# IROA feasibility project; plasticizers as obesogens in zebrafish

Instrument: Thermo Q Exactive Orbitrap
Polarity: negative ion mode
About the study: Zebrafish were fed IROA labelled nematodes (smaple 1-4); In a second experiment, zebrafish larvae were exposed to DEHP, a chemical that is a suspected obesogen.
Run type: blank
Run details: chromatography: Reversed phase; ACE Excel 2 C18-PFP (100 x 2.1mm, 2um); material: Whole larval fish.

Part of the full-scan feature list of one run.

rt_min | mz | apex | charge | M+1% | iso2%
10.92 | 112.989 | 5.8e4 | - | - | -
10.93 | 309.170 | 3.2e4 | 1 | 17 | -
10.93 | 378.919 | 4.0e4 | - | - | -
10.94 | 92.025 | 4.8e4 | - | - | -
10.94 | 297.047 | 3.4e4 | 1 | 26 | 17
10.94 | 201.114 | 1.8e4 | - | - | -
10.95 | 196.025 | 9.1e4 | - | - | -
10.95 | 90.998 | 2.4e4 | - | - | -
10.95 | 310.930 | 6.4e4 | 1 | 8 | -
10.95 | 304.914 | 2.9e4 | - | - | -
10.95 | 112.955 | 1.7e4 | - | - | -
10.95 | 92.025 | 4.6e4 | - | - | -
10.96 | 93.008 | 3.6e4 | - | - | -
10.96 | 365.210 | 3.1e4 | 1 | 20 | 34
10.96 | 465.206 | 2.2e4 | - | - | -
10.96 | 397.221 | 1.4e5 | 1 | 21 | 4
10.96 | 271.192 | 4.3e4 | 1 | 24 | -
10.96 | 232.914 | 2.4e4 | - | - | -
10.97 | 94.980 | 2.4e4 | - | - | -
10.97 | 162.020 | 2.9e4 | - | - | -
10.98 | 112.989 | 6.5e4 | - | - | -
10.98 | 301.166 | 4.1e4 | 1 | 18 | -
10.99 | 269.139 | 2.2e4 | 1 | 14 | -
11.00 | 207.102 | 2.4e4 | - | - | -
11.00 | 84.990 | 1.7e4 | - | - | -
11.00 | 361.140 | 4.3e4 | 1 | 17 | -
11.00 | 329.177 | 3.8e4 | 1 | 28 | -
11.01 | 251.126 | 4.8e4 | 1 | 9 | -
11.01 | 243.160 | 1.8e4 | - | - | -
11.02 | 151.040 | 1.8e4 | - | - | -
11.04 | 431.229 | 2.7e4 | 1 | 25 | -
11.04 | 92.928 | 2.0e4 | - | - | -
11.04 | 129.976 | 9.1e4 | - | - | -
11.04 | 92.025 | 5.0e4 | - | - | -
11.05 | 180.030 | 2.3e4 | - | - | -
11.05 | 152.035 | 2.8e4 | - | - | -
11.06 | 446.907 | 2.1e4 | - | - | -
11.06 | 92.025 | 4.9e4 | - | - | -
11.07 | 120.057 | 2.5e4 | - | - | -
11.08 | 397.221 | 1.5e5 | 1 | 19 | 2
11.08 | 365.210 | 3.4e4 | 1 | 16 | 31
11.08 | 465.207 | 2.2e4 | 1 | 28 | -
11.09 | 439.247 | 3.7e4 | 1 | 23 | 31
11.09 | 449.277 | 1.3e5 | 1 | 26 | -
11.09 | 299.186 | 2.7e4 | 1 | 23 | -
11.09 | 91.030 | 1.7e4 | - | - | -
11.10 | 241.145 | 3.1e4 | - | - | -
11.10 | 403.270 | 3.0e4 | 1 | 29 | -
11.10 | 256.191 | 2.5e4 | - | - | -
11.11 | 112.989 | 6.4e4 | - | - | -
11.12 | 180.079 | 5.1e4 | - | - | -
11.12 | 179.071 | 7.1e4 | - | - | -
11.12 | 215.165 | 4.8e4 | 1 | 15 | -
11.13 | 213.149 | 1.3e5 | 1 | 15 | -
11.13 | 247.058 | 1.7e4 | - | - | -
11.14 | 112.979 | 2.3e4 | - | - | -
11.14 | 92.025 | 4.6e4 | - | - | -
11.15 | 140.986 | 7.3e4 | - | - | -
11.15 | 307.130 | 6.3e4 | 1 | 16 | -
11.15 | 190.051 | 3.1e4 | - | - | -
11.15 | 83.036 | 2.0e4 | - | - | -
11.16 | 89.024 | 2.7e4 | - | - | -
11.16 | 112.955 | 1.7e4 | - | - | -
11.16 | 241.055 | 8.4e4 | 1 | 14 | -
11.16 | 275.037 | 2.6e4 | - | - | -
11.16 | 82.971 | 1.7e4 | - | - | -
11.17 | 240.059 | 1.4e5 | - | - | -
11.17 | 223.028 | 1.0e5 | - | - | -
11.17 | 285.065 | 4.7e4 | 1 | 17 | -
11.17 | 93.008 | 3.6e4 | - | - | -
11.17 | 224.027 | 1.8e4 | - | - | -
11.17 | 301.166 | 4.2e4 | 1 | 15 | -
11.17 | 277.033 | 1.7e4 | - | - | -
11.18 | 92.025 | 4.6e4 | - | - | -
11.18 | 102.949 | 1.7e4 | - | - | -
11.18 | 356.132 | 5.9e4 | 1 | 17 | -
11.18 | 139.999 | 3.5e4 | - | - | -
11.18 | 265.143 | 2.2e4 | - | - | -
11.19 | 90.999 | 2.5e4 | - | - | -
11.19 | 281.002 | 3.9e4 | - | - | -
11.19 | 285.170 | 1.8e4 | 1 | 14 | -
11.20 | 197.021 | 4.5e4 | - | - | -
11.21 | 237.075 | 8.9e4 | 1 | 12 | -
11.21 | 197.991 | 1.9e4 | - | - | -
11.21 | 125.097 | 5.9e4 | 1 | 5 | -
11.22 | 211.134 | 3.9e4 | 1 | 22 | -
11.22 | 299.186 | 9.5e4 | 1 | 20 | -
11.23 | 83.024 | 6.2e4 | - | - | -
11.23 | 92.025 | 4.5e4 | - | - | -
11.24 | 93.008 | 3.8e4 | - | - | -
11.24 | 374.907 | 2.0e4 | - | - | -
11.26 | 306.919 | 4.0e4 | - | - | -
11.27 | 514.895 | 1.8e4 | - | - | -
11.27 | 190.929 | 1.3e5 | - | - | -
11.27 | 244.163 | 1.8e4 | - | - | -
11.28 | 248.960 | 1.5e5 | - | - | -
11.28 | 227.129 | 1.3e5 | 1 | 14 | -
11.29 | 113.017 | 1.7e4 | - | - | -
11.29 | 255.160 | 2.0e4 | 1 | 28 | -
11.30 | 171.066 | 1.5e5 | 1 | 10 | -
11.30 | 356.132 | 6.1e4 | 1 | 17 | -
11.30 | 199.097 | 4.6e4 | 1 | 12 | -
11.30 | 287.186 | 3.5e4 | 1 | 18 | -
11.30 | 94.980 | 2.0e4 | - | - | -
11.31 | 447.135 | 4.2e4 | 1 | 22 | -
11.32 | 112.989 | 6.2e4 | - | - | -
11.32 | 258.916 | 1.7e4 | - | - | -
11.32 | 144.962 | 5.0e4 | - | - | -
11.32 | 187.134 | 4.9e4 | 1 | 11 | -
11.32 | 121.944 | 1.7e4 | - | - | -
11.33 | 256.939 | 3.8e4 | 1 | 7 | 70
11.33 | 237.113 | 1.8e4 | - | - | -
11.33 | 192.946 | 2.8e4 | - | - | -
11.35 | 92.025 | 5.0e4 | - | - | -
11.35 | 229.144 | 1.9e4 | - | - | -
11.35 | 452.921 | 2.9e4 | - | - | -
11.36 | 197.963 | 3.6e4 | - | - | -
11.36 | 185.118 | 2.9e4 | - | - | -
11.36 | 243.160 | 2.2e4 | - | - | -
11.36 | 384.936 | 4.0e4 | - | - | -
11.37 | 238.931 | 4.1e4 | - | - | -
11.37 | 290.198 | 2.0e4 | 1 | 15 | -
11.37 | 343.261 | 1.7e4 | - | - | -
11.37 | 170.944 | 3.3e4 | - | - | -
11.37 | 92.928 | 1.9e4 | - | - | -
11.38 | 316.947 | 7.7e4 | - | - | -
11.38 | 119.947 | 4.4e4 | - | - | -
11.38 | 91.030 | 1.8e4 | - | - | -
11.38 | 146.939 | 1.0e5 | - | - | -
11.38 | 112.955 | 1.9e4 | - | - | -
11.38 | 520.909 | 1.8e4 | - | - | -
11.39 | 152.035 | 3.1e4 | - | - | -
11.39 | 135.971 | 4.7e4 | - | - | -
11.39 | 146.966 | 4.5e4 | - | - | -
11.39 | 180.900 | 1.7e4 | - | - | -
11.40 | 239.129 | 1.9e4 | - | - | -
11.40 | 468.087 | 4.4e4 | - | - | -
11.41 | 390.069 | 3.7e4 | - | - | -
11.41 | 349.102 | 1.4e5 | - | - | -
11.41 | 360.111 | 3.5e4 | - | - | -
11.41 | 289.069 | 2.5e4 | - | - | -
11.41 | 92.007 | 1.1e5 | - | - | -
11.41 | 271.192 | 3.0e4 | - | - | -
11.42 | 348.166 | 4.4e4 | - | - | -
11.42 | 324.078 | 1.4e5 | - | - | -
11.42 | 362.101 | 1.9e5 | - | - | -
11.42 | 619.225 | 1.1e5 | 1 | 45 | -
11.42 | 193.058 | 1.0e5 | - | - | -
11.42 | 98.995 | 8.2e4 | - | - | -
11.42 | 384.082 | 7.1e4 | - | - | -
11.42 | 310.128 | 5.5e4 | - | - | -
11.42 | 146.061 | 4.9e4 | - | - | -
11.43 | 832.333 | 9.9e4 | 1 | 25 | -
11.43 | 118.066 | 5.9e4 | - | - | -
11.43 | 613.207 | 9.5e4 | - | - | -
11.43 | 160.842 | 7.4e4 | - | - | -
11.43 | 302.098 | 1.0e5 | - | - | -
11.43 | 238.891 | 6.9e4 | - | - | -
11.43 | 190.983 | 3.1e4 | - | - | -
11.44 | 877.367 | 1.7e5 | 1 | 51 | -
11.44 | 263.671 | 1.0e5 | - | - | -
11.44 | 323.085 | 7.4e4 | - | - | -
11.44 | 287.185 | 6.2e4 | - | - | -
11.44 | 215.010 | 6.0e4 | - | - | -
11.44 | 80.974 | 6.0e4 | - | - | -
11.44 | 389.997 | 2.9e4 | - | - | -
11.45 | 652.220 | 2.1e4 | - | - | -
11.45 | 916.371 | 1.1e5 | 1 | 62 | -
11.45 | 691.226 | 5.1e4 | - | - | -
11.46 | 349.139 | 9.3e4 | - | - | -
11.46 | 423.094 | 4.6e4 | - | - | -
11.46 | 185.071 | 2.0e4 | - | - | -
11.46 | 401.112 | 1.5e5 | - | - | -
11.46 | 955.385 | 1.4e5 | 1 | 52 | -
11.46 | 388.112 | 1.0e5 | 1 | 21 | -
11.46 | 130.066 | 9.5e4 | - | - | -
11.46 | 433.094 | 1.7e5 | 1 | 20 | -
11.46 | 100.003 | 9.1e4 | - | - | -
11.46 | 112.999 | 7.1e4 | - | - | -
11.47 | 697.245 | 7.1e4 | 1 | 46 | -
11.47 | 228.698 | 6.3e4 | - | - | -
11.47 | 229.422 | 6.2e4 | - | - | -
11.47 | 93.008 | 4.1e4 | - | - | -
11.47 | 116.050 | 3.9e4 | - | - | -
11.47 | 176.936 | 2.6e4 | - | - | -
11.47 | 301.203 | 2.1e4 | - | - | -
11.47 | 402.116 | 2.3e4 | - | - | -
11.48 | 363.090 | 8.9e4 | 1 | 29 | -
11.48 | 399.122 | 5.3e4 | - | - | -
11.48 | 429.080 | 3.0e4 | - | - | -
11.48 | 765.235 | 2.7e4 | - | - | -
11.48 | 387.098 | 2.3e4 | - | - | -
11.48 | 449.065 | 2.2e4 | - | - | -
11.48 | 107.036 | 1.8e4 | - | - | -
11.48 | 387.178 | 1.8e4 | - | - | -
11.48 | 92.025 | 5.7e4 | - | - | -
11.48 | 507.094 | 4.5e4 | 1 | 18 | -
11.48 | 155.108 | 2.6e4 | - | - | -
11.48 | 501.079 | 3.5e4 | - | - | -
11.48 | 87.008 | 2.5e4 | - | - | -
11.48 | 575.086 | 1.9e4 | - | - | -
11.49 | 237.116 | 7.2e4 | 1 | 13 | -
11.49 | 121.030 | 2.6e4 | - | - | -
11.49 | 294.985 | 2.1e4 | - | - | -
11.49 | 169.087 | 1.7e4 | - | - | -
11.49 | 83.024 | 6.2e4 | 1 | 3 | -
11.49 | 112.979 | 2.0e4 | - | - | -
11.50 | 255.009 | 2.0e4 | - | - | -
11.50 | 213.015 | 1.8e5 | 1 | 7 | -
11.50 | 265.108 | 2.6e4 | 1 | 12 | -
11.51 | 248.980 | 5.9e4 | - | - | -
11.51 | 178.949 | 3.2e4 | - | - | -
11.51 | 94.980 | 1.9e4 | - | - | -
11.51 | 164.957 | 5.0e4 | - | - | -
11.51 | 90.998 | 2.5e4 | - | - | -
11.51 | 89.024 | 2.2e4 | - | - | -
11.51 | 183.103 | 2.1e4 | - | - | -
11.51 | 112.953 | 1.9e4 | - | - | -
11.52 | 196.025 | 4.0e4 | - | - | -
11.52 | 318.980 | 2.6e4 | - | - | -
11.52 | 265.143 | 3.8e4 | 1 | 17 | -
11.52 | 362.970 | 3.0e4 | - | - | -
11.53 | 232.914 | 1.9e4 | - | - | -
11.53 | 242.943 | 1.6e5 | - | - | -
11.53 | 166.924 | 3.2e4 | - | - | -
11.53 | 249.113 | 3.0e4 | - | - | -
11.53 | 164.927 | 9.8e4 | - | - | -
11.53 | 446.907 | 1.9e4 | - | - | -
11.54 | 175.959 | 4.9e4 | - | - | -
11.54 | 211.134 | 3.3e4 | 1 | 17 | -
11.55 | 221.118 | 2.4e4 | - | - | -
11.56 | 331.248 | 3.4e4 | 1 | 18 | -
11.56 | 120.057 | 2.2e4 | - | - | -
11.57 | 387.286 | 4.1e4 | 1 | 22 | -
11.57 | 112.979 | 2.4e4 | - | - | -
11.57 | 146.961 | 6.5e4 | - | - | -
11.57 | 310.930 | 5.2e4 | - | - | -
11.57 | 313.144 | 2.6e4 | 1 | 22 | -
11.58 | 176.960 | 2.1e4 | - | - | -
11.58 | 91.030 | 2.0e4 | - | - | -
11.58 | 304.914 | 1.8e4 | - | - | -
11.58 | 514.895 | 1.7e4 | - | - | -
11.58 | 112.998 | 6.8e4 | - | - | -
11.59 | 343.226 | 2.3e4 | 1 | 21 | -
11.60 | 92.025 | 6.0e4 | 1 | 4 | -
11.61 | 270.208 | 3.8e4 | 1 | 15 | -
11.61 | 315.217 | 1.7e4 | - | - | -
11.61 | 158.978 | 6.3e4 | - | - | -
11.61 | 257.176 | 6.2e4 | 1 | 17 | -
11.62 | 179.071 | 4.1e4 | - | - | -
11.62 | 90.999 | 2.5e4 | - | - | -
11.63 | 165.056 | 2.6e4 | - | - | -
11.64 | 112.989 | 6.5e4 | - | - | -
11.64 | 313.202 | 2.2e4 | 1 | 28 | -
11.65 | 251.092 | 5.4e4 | - | - | -
11.65 | 207.102 | 2.7e4 | - | - | -
11.66 | 285.206 | 3.6e4 | 1 | 16 | -
11.66 | 365.210 | 2.5e4 | - | - | -
11.66 | 253.144 | 1.6e5 | 1 | 16 | -
11.66 | 237.113 | 3.0e4 | 1 | 20 | -
11.66 | 255.160 | 2.6e4 | 1 | 11 | -
11.66 | 209.155 | 2.1e4 | - | - | -
11.66 | 321.133 | 2.1e4 | 1 | 23 | -
11.67 | 465.208 | 1.8e4 | 1 | 26 | -
11.67 | 397.221 | 1.2e5 | 1 | 20 | -
11.67 | 227.165 | 3.5e4 | 1 | 16 | -
11.67 | 112.979 | 2.3e4 | - | - | -
11.67 | 83.036 | 2.1e4 | - | - | -
11.67 | 299.186 | 2.0e4 | 1 | 13 | -
11.68 | 87.008 | 2.5e4 | - | - | -
11.68 | 92.025 | 5.5e4 | - | - | -
11.69 | 223.134 | 5.0e4 | 1 | 14 | -
11.71 | 331.249 | 4.0e4 | 1 | 25 | -
11.71 | 127.015 | 2.0e4 | - | - | -
11.72 | 91.030 | 2.1e4 | - | - | -
11.75 | 93.008 | 3.3e4 | - | - | -
11.75 | 94.925 | 1.7e4 | - | - | -
11.78 | 311.185 | 1.0e5 | 1 | 20 | -
11.79 | 193.087 | 9.7e4 | 1 | 11 | -
11.80 | 92.025 | 5.5e4 | 1 | 5 | -
11.81 | 253.181 | 3.0e4 | 1 | 19 | -
11.82 | 313.165 | 3.4e4 | 1 | 20 | -
11.83 | 325.202 | 3.8e4 | 1 | 31 | -
11.84 | 92.007 | 7.9e4 | - | - | -
11.84 | 378.919 | 3.3e4 | - | - | -
11.84 | 237.150 | 2.6e4 | - | - | -
11.85 | 113.016 | 1.7e4 | - | - | -
11.86 | 112.998 | 6.5e4 | - | - | -
11.86 | 241.145 | 2.6e4 | 1 | 8 | -
11.86 | 287.223 | 1.9e4 | - | - | -
11.87 | 207.139 | 8.6e4 | 1 | 15 | -
11.87 | 347.161 | 6.2e4 | 1 | 18 | -
11.87 | 273.087 | 2.9e4 | 1 | 23 | -
11.87 | 249.076 | 1.8e4 | - | - | -
11.88 | 84.990 | 1.8e4 | - | - | -
11.88 | 201.992 | 6.8e4 | 1 | 7 | 30
11.89 | 291.159 | 2.0e4 | - | - | -
11.90 | 331.248 | 4.2e4 | 1 | 24 | -
11.90 | 329.196 | 2.0e4 | 1 | 24 | -
11.91 | 92.025 | 5.5e4 | - | - | -
11.91 | 89.024 | 2.4e4 | - | - | -
11.91 | 307.156 | 3.6e4 | 1 | 26 | -
11.93 | 112.979 | 2.0e4 | - | - | -
11.94 | 117.019 | 3.2e4 | - | - | -
11.94 | 305.081 | 2.4e4 | 1 | 30 | -
11.95 | 218.987 | 2.1e4 | - | - | -
11.96 | 314.161 | 6.5e4 | 1 | 17 | -
11.96 | 240.088 | 4.4e4 | 1 | 14 | -
11.96 | 197.082 | 2.8e4 | 1 | 9 | -
11.96 | 368.976 | 6.4e4 | 1 | 8 | -
11.96 | 112.989 | 5.4e4 | - | - | -
11.96 | 92.928 | 2.3e4 | - | - | -
11.99 | 92.025 | 5.1e4 | - | - | -
12.00 | 112.989 | 5.8e4 | - | - | -
12.00 | 273.207 | 1.8e4 | - | - | -
12.01 | 251.132 | 3.2e4 | 1 | 9 | -
12.01 | 183.103 | 3.1e4 | 1 | 10 | -
12.01 | 377.159 | 2.7e4 | 1 | 23 | -
12.01 | 253.144 | 3.0e4 | - | - | -
12.02 | 257.176 | 1.2e5 | 1 | 17 | -
12.02 | 412.966 | 5.2e4 | 1 | 10 | -
12.02 | 201.150 | 2.2e4 | - | - | -
12.02 | 279.158 | 1.9e4 | - | - | -
12.03 | 93.008 | 3.6e4 | - | - | -
12.04 | 297.208 | 2.0e4 | - | - | -
12.04 | 401.293 | 1.7e4 | 1 | 15 | 31
12.05 | 411.324 | 1.9e4 | 1 | 37 | -
12.06 | 92.025 | 5.1e4 | - | - | -
12.07 | 213.056 | 1.9e4 | - | - | -
12.07 | 112.998 | 6.4e4 | - | - | -
12.07 | 166.051 | 2.4e4 | - | - | -
12.08 | 191.108 | 3.6e4 | 1 | 14 | -
12.08 | 100.004 | 2.0e4 | - | - | -
12.08 | 279.160 | 4.7e4 | 1 | 18 | -
12.09 | 92.025 | 5.1e4 | - | - | -
12.09 | 93.008 | 3.6e4 | - | - | -
12.10 | 90.999 | 2.6e4 | - | - | -
12.10 | 211.134 | 2.0e4 | - | - | -
12.10 | 199.133 | 1.9e4 | - | - | -
12.11 | 177.092 | 4.8e4 | - | - | -
12.11 | 236.141 | 7.3e4 | 1 | 17 | -
12.12 | 236.105 | 9.8e4 | 1 | 14 | -
12.12 | 221.154 | 8.1e4 | 1 | 15 | -
12.12 | 329.153 | 4.6e4 | 1 | 21 | 37
12.12 | 429.151 | 4.1e4 | 1 | 23 | -
12.12 | 220.146 | 4.0e4 | - | - | -
12.12 | 351.133 | 3.0e4 | 1 | 18 | 35
12.12 | 273.207 | 5.0e4 | 1 | 19 | -
12.12 | 91.030 | 2.2e4 | - | - | -
12.12 | 378.154 | 1.9e4 | - | - | -
12.13 | 395.243 | 5.1e4 | 1 | 29 | -
12.13 | 231.931 | 2.3e4 | - | - | -
12.13 | 431.220 | 1.9e4 | 1 | 39 | 36
12.14 | 94.980 | 1.9e4 | - | - | -
12.15 | 113.018 | 1.8e4 | - | - | -
12.17 | 169.124 | 4.1e4 | 1 | 11 | -
12.18 | 377.159 | 5.8e4 | 1 | 22 | -
12.19 | 93.008 | 3.2e4 | - | - | -
12.19 | 269.175 | 1.9e4 | - | - | -
12.22 | 307.155 | 3.7e4 | 1 | 21 | -
12.22 | 346.974 | 5.6e4 | 1 | 5 | -
12.24 | 243.196 | 6.3e4 | 1 | 16 | -
12.26 | 283.191 | 4.7e4 | 1 | 25 | -
12.27 | 435.296 | 3.1e4 | 1 | 21 | -
12.28 | 287.223 | 3.3e4 | 1 | 24 | -
12.28 | 121.944 | 2.3e4 | - | - | -
12.30 | 92.025 | 5.1e4 | - | - | -
12.31 | 93.008 | 3.5e4 | - | - | -
12.31 | 355.177 | 2.3e4 | 1 | 13 | -
12.32 | 112.989 | 5.5e4 | - | - | -
12.33 | 128.959 | 2.1e4 | - | - | -
12.33 | 209.155 | 1.7e4 | - | - | -
12.34 | 343.213 | 5.5e4 | 1 | 23 | -
12.34 | 435.296 | 1.4e5 | 1 | 25 | 4
12.34 | 96.960 | 3.5e4 | - | - | -
12.35 | 425.268 | 3.2e4 | 1 | 20 | 39
12.35 | 313.239 | 3.1e4 | - | - | -
12.35 | 307.155 | 3.0e4 | 1 | 10 | -
12.37 | 112.989 | 5.7e4 | - | - | -
12.40 | 92.025 | 4.8e4 | - | - | -
12.40 | 431.183 | 2.0e4 | 1 | 25 | -
12.40 | 91.030 | 2.0e4 | - | - | -
12.42 | 309.170 | 1.1e5 | 1 | 17 | -
12.42 | 287.223 | 3.7e4 | 1 | 18 | -
12.43 | 277.180 | 5.7e4 | 1 | 21 | -
12.45 | 93.008 | 3.6e4 | - | - | -
12.46 | 146.966 | 9.6e4 | - | - | -
12.46 | 341.234 | 3.7e4 | - | - | -
12.47 | 112.998 | 6.2e4 | - | - | -
12.48 | 285.206 | 3.1e4 | 1 | 15 | -
12.48 | 197.963 | 5.1e4 | - | - | -
12.49 | 96.960 | 4.0e4 | - | - | -
12.50 | 271.191 | 6.9e4 | 1 | 20 | -
12.51 | 377.159 | 2.8e4 | 1 | 19 | -
12.51 | 112.989 | 5.6e4 | - | - | -
12.51 | 333.134 | 4.2e4 | 1 | 19 | -
12.52 | 488.240 | 4.0e4 | 1 | 30 | -
12.53 | 315.254 | 2.9e4 | 1 | 22 | -
12.53 | 90.999 | 2.5e4 | - | - | -
12.53 | 297.152 | 6.1e4 | 1 | 20 | -
